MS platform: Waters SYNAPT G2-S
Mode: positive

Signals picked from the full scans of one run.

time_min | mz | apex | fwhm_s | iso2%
16.09 | 891.678 | 1.7e4 | 32 | -
16.09 | 875.707 | 1.6e4 | 26 | -
16.09 | 713.679 | 1.5e4 | 12 | -
16.14 | 806.723 | 1.1e6 | 12 | -
16.14 | 535.472 | 8.1e5 | 29 | -
16.14 | 811.678 | 5.4e5 | 12 | -
16.14 | 827.652 | 4.1e5 | 12 | -
16.14 | 534.460 | 2.8e4 | 35 | -
16.14 | 691.659 | 2.2e4 | 18 | -
16.14 | 574.491 | 1.9e4 | 37 | -
16.14 | 965.838 | 1.5e4 | 18 | -
16.19 | 768.707 | 4.6e5 | 12 | 10
16.19 | 832.738 | 3.7e5 | 12 | -
16.19 | 495.440 | 3.6e5 | 32 | 5
16.19 | 773.662 | 2.4e5 | 12 | 11
16.19 | 789.637 | 1.8e5 | 12 | 16
16.19 | 561.488 | 1.6e5 | 32 | -
16.19 | 837.694 | 1.6e5 | 12 | -
16.19 | 853.668 | 1.4e5 | 12 | -
16.24 | 794.722 | 1.8e6 | 12 | -
16.24 | 799.678 | 7.9e5 | 12 | -
16.24 | 815.653 | 6.6e5 | 12 | -
16.24 | 521.457 | 6.5e5 | 32 | -
16.24 | 858.755 | 5.6e4 | 18 | -
16.24 | 818.660 | 2.6e4 | 12 | -
16.24 | 879.684 | 2.3e4 | 18 | -
16.24 | 863.710 | 2.2e4 | 18 | -
16.24 | 549.559 | 2.0e4 | 20 | -
16.24 | 1021.804 | 1.7e4 | 18 | -
16.24 | 625.539 | 1.6e4 | 26 | -
16.29 | 820.739 | 2.6e6 | 12 | -
16.29 | 825.695 | 8.7e5 | 12 | -
16.29 | 841.668 | 7.0e5 | 12 | -
16.29 | 1005.831 | 5.0e4 | 21 | 21
16.29 | 285.242 | 2.8e4 | 46 | -
16.34 | 846.754 | 9.0e5 | 14 | -
16.34 | 782.723 | 5.9e5 | 14 | 11
16.34 | 509.457 | 4.8e5 | 37 | 5
16.34 | 851.710 | 2.9e5 | 14 | -
16.34 | 898.785 | 2.9e5 | 14 | -
16.34 | 867.684 | 2.8e5 | 14 | -
16.34 | 872.770 | 2.5e5 | 17 | -
16.34 | 787.679 | 2.3e5 | 14 | 12
16.34 | 803.652 | 1.8e5 | 14 | 15
16.34 | 919.716 | 8.8e4 | 14 | -
16.34 | 877.726 | 7.8e4 | 17 | -
16.34 | 893.700 | 7.3e4 | 17 | -
16.34 | 599.503 | 5.5e4 | 14 | -
16.34 | 881.759 | 4.8e4 | 14 | -
16.34 | 311.258 | 4.8e4 | 49 | -
16.34 | 573.488 | 4.6e4 | 37 | -
16.40 | 808.739 | 1.9e6 | 14 | -
16.40 | 813.695 | 7.7e5 | 14 | -
16.40 | 829.668 | 5.8e5 | 14 | 15
16.47 | 834.754 | 1.5e6 | 14 | -
16.47 | 839.710 | 5.4e5 | 14 | -
16.47 | 855.684 | 5.0e5 | 14 | -
16.47 | 860.770 | 4.4e5 | 14 | -
16.47 | 865.726 | 1.4e5 | 14 | -
16.47 | 881.700 | 1.4e5 | 14 | -
16.47 | 299.258 | 3.7e4 | 50 | -
16.47 | 589.592 | 3.5e4 | 14 | -
16.47 | 563.575 | 3.5e4 | 17 | -
16.52 | 523.472 | 1.7e6 | 29 | 4
16.52 | 796.738 | 1.5e6 | 14 | 10
16.52 | 801.694 | 5.0e5 | 14 | 11
16.52 | 817.667 | 4.0e5 | 14 | 15
16.52 | 886.786 | 5.4e4 | 17 | -
16.52 | 891.741 | 1.8e4 | 17 | -
16.52 | 907.715 | 1.7e4 | 17 | -
16.57 | 822.754 | 4.0e6 | 12 | -
16.57 | 549.487 | 1.8e6 | 32 | -
16.57 | 827.709 | 9.2e5 | 12 | -
16.57 | 843.683 | 7.7e5 | 12 | -
16.57 | 900.800 | 7.1e5 | 12 | -
16.57 | 601.519 | 3.3e5 | 12 | -
16.57 | 905.756 | 1.5e5 | 12 | -
16.57 | 931.793 | 5.1e4 | 12 | -
16.57 | 1033.861 | 4.4e4 | 20 | 25
16.57 | 653.571 | 3.3e4 | 12 | -
16.57 | 891.802 | 2.4e4 | 12 | -
16.57 | 1049.835 | 1.5e4 | 17 | -
16.63 | 848.769 | 2.6e6 | 12 | -
16.63 | 874.787 | 1.2e6 | 12 | -
16.63 | 853.726 | 6.7e5 | 12 | -
16.63 | 575.503 | 6.3e5 | 29 | -
16.63 | 869.700 | 6.3e5 | 12 | -
16.63 | 879.742 | 2.9e5 | 12 | -
16.63 | 895.714 | 2.6e5 | 12 | -
16.63 | 313.273 | 1.5e5 | 46 | -
16.63 | 921.730 | 1.4e5 | 12 | -
16.63 | 339.289 | 6.4e4 | 52 | -
16.63 | 300.145 | 2.2e4 | 332 | -
16.68 | 537.487 | 2.0e6 | 12 | 4
16.68 | 836.770 | 2.0e6 | 12 | -
16.68 | 810.754 | 1.4e6 | 12 | 11
16.68 | 815.710 | 4.9e5 | 12 | 11
16.68 | 831.683 | 3.5e5 | 12 | 15
16.68 | 577.590 | 2.1e4 | 12 | -
16.73 | 862.787 | 1.2e6 | 12 | -
16.73 | 563.503 | 9.6e5 | 15 | -
16.73 | 841.724 | 6.7e5 | 15 | -
16.73 | 857.699 | 5.7e5 | 15 | 16
16.73 | 867.741 | 3.7e5 | 12 | -
16.73 | 883.715 | 3.4e5 | 12 | -
16.73 | 589.519 | 1.3e5 | 15 | -
16.73 | 327.289 | 2.7e4 | 46 | -
16.73 | 926.817 | 2.7e4 | 15 | -
16.78 | 888.801 | 2.3e5 | 12 | -
16.78 | 893.756 | 7.4e4 | 12 | -
16.78 | 909.730 | 6.7e4 | 12 | -
16.78 | 617.622 | 3.2e4 | 9 | -
16.78 | 535.507 | 1.6e4 | 21 | -
16.83 | 551.503 | 3.4e6 | 14 | 5
16.83 | 850.786 | 2.5e6 | 11 | -
16.83 | 824.769 | 2.3e6 | 14 | 11
16.83 | 577.519 | 2.2e6 | 14 | -
16.83 | 603.534 | 1.9e6 | 11 | -
16.83 | 902.817 | 1.7e6 | 11 | 14
16.83 | 855.741 | 7.1e5 | 14 | -
16.83 | 829.725 | 6.3e5 | 14 | 10
16.83 | 871.714 | 6.0e5 | 14 | -
16.83 | 845.699 | 4.5e5 | 14 | 16
16.83 | 907.773 | 3.7e5 | 11 | -
16.83 | 923.746 | 3.3e5 | 14 | -
16.83 | 959.824 | 5.7e4 | 11 | -
16.83 | 653.571 | 3.5e4 | 14 | -
16.83 | 919.833 | 2.9e4 | 11 | -
16.83 | 914.817 | 2.8e4 | 17 | -
16.83 | 1061.891 | 1.5e4 | 15 | -
16.88 | 876.802 | 2.2e6 | 11 | -
16.88 | 881.756 | 6.1e5 | 14 | -
16.88 | 897.731 | 4.9e5 | 14 | -
16.88 | 591.607 | 3.5e4 | 17 | -
16.88 | 341.305 | 2.7e4 | 50 | -
16.88 | 265.253 | 2.3e4 | 55 | -
16.88 | 629.550 | 2.0e4 | 32 | -
16.96 | 864.801 | 9.1e5 | 11 | -
16.96 | 838.785 | 8.5e5 | 14 | 11
16.96 | 565.518 | 7.7e5 | 29 | 6
16.96 | 843.741 | 3.1e5 | 14 | 13
16.96 | 859.714 | 2.7e5 | 14 | 17
16.96 | 928.833 | 5.8e4 | 14 | -
16.96 | 949.762 | 2.1e4 | 14 | -
16.96 | 933.788 | 2.0e4 | 14 | -
17.01 | 890.817 | 4.0e5 | 14 | -
17.01 | 869.757 | 3.2e5 | 14 | -
17.01 | 885.731 | 3.0e5 | 11 | -
17.01 | 591.535 | 2.7e5 | 29 | -
17.01 | 369.351 | 2.2e5 | 17 | -
17.01 | 895.772 | 1.3e5 | 14 | -
17.01 | 911.747 | 1.1e5 | 14 | -
17.01 | 916.833 | 6.6e4 | 17 | -
17.01 | 617.550 | 3.2e4 | 29 | -
17.01 | 537.525 | 2.0e4 | 29 | -
17.06 | 563.540 | 6.0e4 | 12 | -
17.06 | 921.789 | 2.5e4 | 12 | -
17.06 | 937.763 | 2.4e4 | 12 | -
17.06 | 589.555 | 2.4e4 | 23 | -
17.06 | 942.849 | 1.5e4 | 15 | -
17.11 | 878.818 | 1.3e6 | 9 | -
17.11 | 579.535 | 1.0e6 | 12 | 5
17.11 | 852.802 | 9.1e5 | 12 | 11
17.11 | 605.550 | 6.5e5 | 12 | -
17.11 | 883.773 | 4.1e5 | 12 | -
17.11 | 857.756 | 3.4e5 | 12 | 13
17.11 | 899.746 | 3.3e5 | 12 | -
17.11 | 873.731 | 2.9e5 | 12 | 18
17.11 | 631.566 | 6.5e4 | 15 | -
17.11 | 681.603 | 2.4e4 | 23 | -
17.11 | 551.539 | 1.9e4 | 26 | -
17.16 | 904.832 | 6.0e5 | 12 | -
17.16 | 909.789 | 1.9e5 | 12 | -
17.16 | 925.763 | 1.8e5 | 12 | -
17.16 | 930.849 | 1.3e5 | 12 | -
17.16 | 951.779 | 4.2e4 | 12 | -
17.16 | 935.803 | 4.2e4 | 12 | -
17.16 | 577.555 | 1.8e4 | 29 | -
17.21 | 866.817 | 2.3e5 | 12 | 13
17.21 | 871.772 | 1.1e5 | 12 | -
17.21 | 887.746 | 9.6e4 | 12 | -
17.21 | 956.864 | 2.8e4 | 12 | -
17.26 | 892.832 | 3.1e5 | 12 | -
17.26 | 593.550 | 1.5e5 | 29 | -
17.26 | 897.788 | 1.4e5 | 12 | -
17.26 | 913.762 | 1.2e5 | 12 | -
17.26 | 918.849 | 1.2e5 | 17 | -
17.26 | 939.778 | 5.5e4 | 17 | -
17.26 | 619.566 | 5.3e4 | 24 | -
17.26 | 923.802 | 5.3e4 | 17 | -
17.31 | 591.572 | 6.1e4 | 26 | -
17.31 | 565.556 | 4.1e4 | 26 | -
17.31 | 944.863 | 3.4e4 | 17 | -
17.36 | 880.833 | 3.8e5 | 14 | 14
17.36 | 607.565 | 2.3e5 | 26 | -
17.36 | 885.786 | 1.7e5 | 14 | 15
17.36 | 901.761 | 1.4e5 | 14 | -
17.36 | 911.803 | 1.3e5 | 11 | -
17.36 | 633.581 | 9.4e4 | 29 | -
17.36 | 659.597 | 2.9e4 | 29 | -
17.36 | 579.570 | 1.8e4 | 26 | -
17.44 | 906.848 | 3.6e5 | 11 | -
17.44 | 932.865 | 2.6e5 | 14 | -
17.44 | 927.778 | 1.4e5 | 11 | -
17.44 | 953.794 | 1.0e5 | 14 | -
17.44 | 937.819 | 9.3e4 | 14 | -
17.44 | 958.879 | 7.2e4 | 14 | -
17.44 | 984.896 | 1.7e4 | 14 | -
17.49 | 894.849 | 2.0e5 | 14 | -
17.49 | 899.802 | 9.1e4 | 14 | -
17.49 | 621.581 | 8.4e4 | 26 | -
17.49 | 915.777 | 8.2e4 | 14 | -
17.49 | 647.597 | 5.4e4 | 26 | -
17.54 | 920.865 | 3.7e5 | 9 | -
17.54 | 946.881 | 2.2e5 | 12 | -
17.54 | 941.793 | 1.6e5 | 9 | -
17.54 | 925.819 | 1.5e5 | 12 | -
17.54 | 967.810 | 8.6e4 | 12 | -
17.54 | 951.835 | 7.9e4 | 12 | -
17.54 | 593.586 | 4.0e4 | 12 | -
17.54 | 972.896 | 3.3e4 | 15 | -
17.54 | 619.602 | 2.4e4 | 32 | -
17.64 | 934.880 | 7.2e5 | 12 | -
17.64 | 908.865 | 5.1e5 | 9 | -
17.64 | 960.896 | 3.2e5 | 15 | -
17.64 | 955.810 | 2.6e5 | 12 | -
17.64 | 939.835 | 2.4e5 | 12 | -
17.64 | 635.597 | 2.1e5 | 26 | 9
17.64 | 913.820 | 1.9e5 | 9 | -
17.64 | 661.613 | 1.8e5 | 23 | -
17.64 | 929.793 | 1.7e5 | 9 | -
17.64 | 981.825 | 1.1e5 | 15 | -
17.64 | 986.912 | 6.3e4 | 15 | -
17.64 | 687.628 | 3.0e4 | 26 | -
17.64 | 1007.841 | 2.4e4 | 12 | -
17.64 | 991.866 | 2.3e4 | 12 | -
17.69 | 689.644 | 2.0e5 | 23 | -
17.69 | 965.850 | 1.0e5 | 15 | -
17.69 | 425.399 | 2.0e4 | 37 | -
17.74 | 948.896 | 6.8e5 | 12 | -
17.74 | 922.881 | 3.5e5 | 9 | -
17.74 | 649.613 | 2.4e5 | 24 | 9
17.74 | 953.852 | 2.3e5 | 12 | -
17.74 | 969.826 | 2.2e5 | 12 | -
17.74 | 974.911 | 1.8e5 | 17 | -
17.74 | 675.629 | 1.4e5 | 24 | -
17.74 | 927.834 | 1.3e5 | 12 | -
17.74 | 943.810 | 1.2e5 | 12 | -
17.79 | 995.841 | 6.6e4 | 17 | -
17.79 | 979.867 | 6.4e4 | 17 | -
17.79 | 1000.926 | 2.7e4 | 14 | -
17.84 | 663.629 | 5.6e5 | 26 | 7
17.84 | 962.911 | 4.9e5 | 14 | -
17.84 | 936.895 | 4.8e5 | 14 | 15
17.84 | 957.825 | 1.8e5 | 14 | 23
17.84 | 941.851 | 1.7e5 | 14 | -
17.84 | 983.841 | 1.7e5 | 14 | -
17.84 | 967.867 | 1.7e5 | 14 | -
17.84 | 988.928 | 1.7e5 | 11 | -
17.84 | 1009.857 | 6.2e4 | 14 | -
17.84 | 1014.942 | 3.8e4 | 17 | -
17.84 | 715.659 | 2.1e4 | 26 | -
17.92 | 950.911 | 3.8e5 | 11 | 16
17.92 | 677.644 | 3.3e5 | 26 | 9
17.92 | 955.866 | 1.3e5 | 11 | -
17.92 | 971.839 | 1.2e5 | 14 | -
17.92 | 993.880 | 5.6e4 | 17 | -
17.97 | 976.926 | 3.5e5 | 14 | -
17.97 | 997.857 | 1.3e5 | 14 | -
17.97 | 981.882 | 1.1e5 | 14 | -
17.97 | 1002.943 | 1.1e5 | 14 | -
17.97 | 703.659 | 1.0e5 | 23 | -
18.07 | 691.659 | 3.5e5 | 23 | 9
18.07 | 964.927 | 3.2e5 | 12 | -
18.07 | 990.943 | 2.7e5 | 12 | -
18.07 | 1016.958 | 1.3e5 | 12 | -
18.07 | 985.856 | 1.1e5 | 12 | -
18.07 | 969.881 | 1.1e5 | 12 | -
18.07 | 1011.872 | 9.7e4 | 12 | -
18.07 | 717.675 | 9.6e4 | 23 | -
18.07 | 995.898 | 9.2e4 | 12 | -
18.07 | 1037.888 | 4.7e4 | 12 | -
18.07 | 1021.913 | 4.5e4 | 12 | -
18.07 | 1042.973 | 4.3e4 | 12 | -
18.07 | 1068.989 | 2.5e4 | 20 | -
18.07 | 743.691 | 2.1e4 | 23 | -
18.17 | 978.941 | 1.3e5 | 12 | -
18.17 | 705.676 | 1.2e5 | 26 | 11
18.17 | 1004.958 | 1.2e5 | 12 | -
18.17 | 1030.973 | 6.3e4 | 12 | -
18.17 | 999.870 | 5.3e4 | 15 | -
18.17 | 983.896 | 5.0e4 | 15 | -
18.17 | 1025.887 | 4.9e4 | 12 | -
18.17 | 1009.913 | 4.3e4 | 12 | -
18.17 | 731.691 | 3.7e4 | 26 | -
18.17 | 891.806 | 3.3e4 | 23 | -
18.17 | 759.723 | 2.4e4 | 20 | -
18.22 | 733.706 | 3.1e4 | 23 | -
18.27 | 719.690 | 9.9e4 | 23 | 12
18.27 | 992.957 | 9.7e4 | 14 | -
18.27 | 1018.974 | 9.7e4 | 14 | -
18.27 | 1044.990 | 8.1e4 | 14 | -
18.27 | 745.706 | 5.0e4 | 26 | -
18.27 | 1013.887 | 4.5e4 | 9 | -
18.27 | 997.912 | 4.1e4 | 14 | -
18.27 | 773.737 | 4.0e4 | 23 | -
18.27 | 1039.903 | 4.0e4 | 9 | -
18.27 | 1023.928 | 3.7e4 | 14 | -
18.27 | 1071.005 | 3.5e4 | 9 | -
18.27 | 771.722 | 2.5e4 | 23 | -
18.27 | 799.752 | 1.8e4 | 20 | -
18.33 | 1032.988 | 5.0e4 | 14 | -
18.33 | 1006.968 | 3.7e4 | 23 | -
18.33 | 1059.004 | 3.3e4 | 17 | -
18.33 | 747.720 | 2.9e4 | 26 | -
18.33 | 1037.943 | 2.1e4 | 20 | -
18.33 | 1053.917 | 2.1e4 | 14 | -
18.33 | 1011.924 | 1.8e4 | 23 | -
18.33 | 1027.898 | 1.8e4 | 17 | -
18.45 | 1047.004 | 5.1e4 | 14 | -
18.45 | 1073.020 | 4.2e4 | 14 | -
18.45 | 1020.985 | 3.6e4 | 20 | -
18.45 | 1067.931 | 2.4e4 | 17 | -
18.45 | 1051.957 | 2.0e4 | 20 | -
18.45 | 1025.942 | 1.8e4 | 29 | -
18.45 | 1041.914 | 1.8e4 | 17 | -
18.45 | 801.767 | 1.5e4 | 15 | -
18.50 | 919.835 | 2.7e4 | 29 | -
18.50 | 775.751 | 1.7e4 | 26 | -
18.56 | 1061.019 | 2.7e4 | 17 | -
18.56 | 1035.001 | 2.1e4 | 20 | -
18.61 | 1075.034 | 2.6e4 | 15 | -
18.61 | 311.165 | 2.1e4 | 367 | -
18.61 | 1049.017 | 1.9e4 | 18 | -
18.71 | 679.512 | 2.2e4 | 373 | -
18.71 | 1063.033 | 2.0e4 | 15 | -
18.89 | 149.060 | 1.9e5 | 573 | -
18.89 | 163.075 | 7.9e4 | 611 | -
18.89 | 327.201 | 1.5e4 | 405 | -
18.94 | 230.247 | 1.7e4 | 611 | -
19.04 | 105.034 | 6.8e4 | 611 | -
19.04 | 453.344 | 6.3e4 | 162 | -
19.04 | 701.494 | 2.6e4 | 350 | -
19.09 | 237.083 | 4.4e4 | 95 | -
19.09 | 355.071 | 4.1e4 | 67 | 19
19.09 | 125.108 | 3.1e4 | 390 | -
19.09 | 429.089 | 2.9e4 | 61 | 24
19.09 | 281.051 | 1.8e4 | 70 | -
19.14 | 195.036 | 2.1e5 | 309 | -
19.14 | 228.105 | 3.3e4 | 148 | -
19.14 | 116.968 | 3.1e4 | 370 | -
19.24 | 413.266 | 8.8e4 | 142 | -
19.24 | 332.331 | 5.3e4 | 373 | -
19.24 | 441.298 | 5.1e4 | 148 | -
19.24 | 360.363 | 2.8e4 | 370 | -
19.24 | 141.102 | 1.7e4 | 602 | -
19.29 | 196.145 | 8.5e4 | 599 | -
19.29 | 113.107 | 3.6e4 | 651 | -
19.29 | 111.092 | 2.9e4 | 614 | -
19.29 | 457.272 | 2.9e4 | 110 | 22
19.29 | 224.176 | 2.0e4 | 617 | -
19.29 | 425.215 | 1.6e4 | 154 | -
19.37 | 337.106 | 4.7e5 | 139 | 2
19.37 | 365.136 | 3.9e5 | 142 | 2
19.37 | 429.240 | 3.7e4 | 110 | -
19.42 | 186.058 | 1.1e5 | 23 | 6
19.42 | 381.110 | 9.8e4 | 81 | 8
19.42 | 353.079 | 7.3e4 | 23 | -
19.42 | 261.110 | 3.7e4 | 38 | -
19.42 | 217.104 | 2.4e4 | 104 | -
19.42 | 229.141 | 2.0e4 | 23 | -
19.42 | 215.125 | 1.7e4 | 20 | -
19.42 | 168.114 | 1.7e4 | 750 | -
19.42 | 233.078 | 1.6e4 | 61 | -
19.47 | 168.149 | 2.1e4 | 17 | -
